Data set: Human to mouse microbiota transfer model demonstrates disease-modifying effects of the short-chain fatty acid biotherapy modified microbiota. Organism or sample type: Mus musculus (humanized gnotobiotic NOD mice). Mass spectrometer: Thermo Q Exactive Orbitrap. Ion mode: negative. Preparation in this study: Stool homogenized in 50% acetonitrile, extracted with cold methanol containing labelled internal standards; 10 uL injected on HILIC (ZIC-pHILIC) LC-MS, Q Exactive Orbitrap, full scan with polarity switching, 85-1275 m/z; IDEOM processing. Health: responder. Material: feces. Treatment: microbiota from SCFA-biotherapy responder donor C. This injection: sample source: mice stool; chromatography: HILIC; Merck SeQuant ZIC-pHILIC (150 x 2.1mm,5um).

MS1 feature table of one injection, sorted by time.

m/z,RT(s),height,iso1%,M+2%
140.0352,579,2.9e5,-,-
395.0968,579,2.7e5,-,-
142.0871,580,1.9e6,11,-
234.0981,580,9.9e5,-,-
209.0547,580,6.9e5,-,-
231.1236,580,5.0e5,-,-
195.0660,580,3.2e5,-,-
245.0667,581,1.5e6,-,-
180.9811,581,3.9e5,-,-
356.0981,581,3.1e5,-,-
434.1669,581,2.8e5,-,-
338.0873,581,2.5e5,-,-
160.0613,581,1.7e6,-,-
191.0017,581,1.0e6,-,-
220.0363,581,4.8e5,-,-
189.0332,581,3.8e5,-,-
300.0720,581,3.4e5,-,-
660.3337,581,2.5e5,-,-
567.1341,582,9.5e5,28,-
245.0931,583,2.7e6,-,-
236.0562,583,1.3e6,-,-
254.1025,583,9.2e5,-,-
342.1667,583,8.9e5,-,-
262.0577,583,5.2e5,-,-
207.0169,583,4.4e5,-,-
256.1186,583,4.4e5,-,-
184.0249,583,4.3e5,-,-
368.1457,583,3.1e5,-,-
477.1297,583,2.8e5,-,-
201.0878,583,2.7e5,-,-
268.0479,583,2.6e5,-,-
367.1502,583,2.5e5,-,-
226.1081,583,2.4e5,-,-
143.0348,584,1.1e6,-,-
523.2508,584,4.7e5,-,-
358.1975,584,3.9e5,-,-
370.1440,584,3.3e5,-,-
116.0351,584,3.1e5,-,-
237.0412,584,2.7e5,-,-
176.9860,585,7.5e5,-,-
375.1190,585,6.2e5,-,-
290.0676,585,4.0e5,-,-
147.0570,585,3.4e5,-,-
162.0770,585,3.3e5,-,-
288.0545,585,2.9e5,-,-
273.1340,585,2.8e5,-,-
170.0821,585,2.5e5,-,-
398.0742,586,2.7e6,42,-
797.1559,586,1.1e6,44,-
275.0773,586,7.4e5,-,-
170.0456,586,5.0e5,-,-
251.1031,586,4.9e5,-,-
156.0301,586,3.4e5,-,-
179.0017,586,3.2e5,-,-
283.5652,586,2.6e5,-,-
112.0402,586,2.5e5,-,-
226.7374,586,2.4e5,-,-
193.0173,587,5.7e5,-,-
314.1236,587,3.0e5,-,-
197.1181,587,2.8e5,-,-
301.0918,587,2.6e5,-,-
739.4948,587,2.5e5,-,-
372.2213,587,2.5e5,-,-
179.0458,588,2.8e5,-,-
258.0512,589,1.9e6,13,-
460.1201,589,7.5e5,-,-
324.0226,589,7.1e5,-,-
416.1306,589,5.3e5,-,-
173.0931,589,4.1e5,-,-
348.0925,589,3.4e5,-,-
498.1346,589,3.0e5,-,-
111.0450,589,2.7e5,-,-
220.0823,590,1.8e6,-,-
200.0562,590,1.7e6,-,-
361.1137,590,1.6e6,17,-
216.0341,590,6.4e5,-,-
181.0175,590,5.3e5,-,-
282.0285,590,5.0e5,-,-
186.9705,590,4.2e5,-,-
563.1390,590,2.7e5,-,-
163.0247,590,2.6e5,-,-
244.0823,591,2.1e6,-,-
451.0658,591,1.7e6,23,-
327.0718,591,1.0e6,-,-
279.0383,591,9.1e5,-,-
271.0455,591,4.4e5,-,-
210.9915,591,4.3e5,-,-
369.1124,591,2.5e5,-,-
306.0571,591,1.2e6,-,-
305.0364,591,4.9e5,-,-
412.1239,591,3.7e5,-,-
408.1405,591,2.5e5,-,-
266.0474,591,2.5e5,-,-
218.1029,592,9.2e5,-,-
240.0539,592,7.6e5,-,-
327.0439,592,7.1e5,-,-
233.0123,592,4.2e5,-,-
149.0454,592,3.2e5,-,-
270.1099,592,2.9e5,-,-
487.1315,592,2.6e5,-,-
217.0284,592,2.6e5,-,-
261.1344,593,6.0e5,-,-
156.0775,593,2.4e5,-,-
174.0986,594,2.5e6,-,-
265.0441,594,1.7e6,-,-
249.0073,594,4.8e5,-,-
281.0350,594,4.2e5,-,-
338.0880,594,3.1e5,-,-
204.0645,594,2.5e5,-,-
296.1133,594,2.5e5,-,-
327.0235,594,2.5e5,-,-
165.0226,595,1.3e6,-,-
220.0632,595,2.6e5,-,-
353.1343,595,2.6e5,-,-
345.1166,595,2.6e5,-,-
240.0875,596,2.4e6,11,-
323.0769,596,1.5e6,-,-
292.1037,596,1.2e6,-,-
259.1182,596,1.1e6,-,-
147.0448,596,5.5e5,-,-
279.1090,596,5.4e5,-,-
181.0619,596,2.7e5,-,-
260.0767,597,4.3e5,-,-
247.0278,597,3.8e5,-,-
90.0276,598,3.0e5,-,-
122.0659,599,7.7e5,-,-
268.0942,599,4.8e5,-,-
263.0225,599,3.1e5,-,-
205.0506,599,2.6e5,-,-
395.1450,599,2.4e5,-,-
245.1392,600,2.8e6,14,-
201.1130,600,1.3e6,-,-
227.0672,600,8.2e5,-,-
261.0617,600,6.8e5,-,-
184.0725,600,6.4e5,-,-
270.0608,600,5.0e5,-,-
275.1026,600,4.9e5,-,-
206.9701,600,4.3e5,-,-
248.0566,600,4.3e5,-,-
379.1499,600,4.0e5,-,-
365.1961,600,3.2e5,-,-
228.0510,600,3.1e5,-,-
94.9804,600,1.6e6,-,-
206.9764,600,8.8e5,-,-
412.0545,600,5.3e5,-,-
347.1245,600,4.2e5,-,-
282.0440,600,3.8e5,-,-
215.1034,600,3.6e5,-,-
334.0597,600,3.4e5,-,-
114.0195,600,3.0e5,-,-
221.1028,600,2.7e5,-,-
326.1224,600,2.5e5,-,-
205.0716,601,2.5e6,6,-
265.1190,601,1.9e6,13,-
206.9806,601,9.0e5,-,-
204.9811,601,6.4e5,-,-
268.9710,601,5.5e5,-,-
100.0528,601,3.6e5,-,-
245.0777,601,3.5e5,-,-
225.0516,601,2.9e5,-,-
202.1082,601,2.8e5,-,-
436.9820,601,2.7e5,-,-
246.0612,602,3.2e5,-,-
268.9969,602,2.7e5,-,-
228.9784,603,2.8e6,6,-
343.1502,603,1.1e6,-,-
659.3321,603,8.1e5,36,-
174.0407,603,7.0e5,-,-
331.1017,603,5.1e5,-,-
199.0974,603,4.3e5,-,-
230.1140,603,3.2e5,-,-
149.0716,603,2.7e5,-,-
317.1355,603,2.5e5,-,-
158.0456,604,9.8e5,-,-
171.0720,604,4.6e5,-,-
267.0177,604,3.5e5,-,-
122.0610,604,2.8e5,-,-
236.0782,605,2.3e6,-,-
201.0515,605,1.1e6,-,-
188.0926,605,5.6e5,-,-
171.0410,605,3.7e5,-,-
357.2501,605,3.2e5,-,-
314.0873,605,2.6e5,-,-
395.0968,605,2.5e5,-,-
285.1090,606,1.2e6,-,-
198.0881,606,5.7e5,-,-
210.0604,606,3.9e5,-,-
354.0598,607,3.9e5,-,-
424.2083,607,2.5e5,-,-
223.0818,608,4.4e5,-,-
465.1505,608,3.7e5,-,-
225.0766,608,3.4e5,-,-
352.1031,608,3.0e5,-,-
234.0625,608,2.9e5,-,-
162.0559,608,2.5e5,-,-
243.0982,609,1.1e6,-,-
193.0721,609,7.8e5,-,-
339.1193,609,6.6e5,-,-
459.1134,609,4.8e5,-,-
421.1285,609,4.3e5,-,-
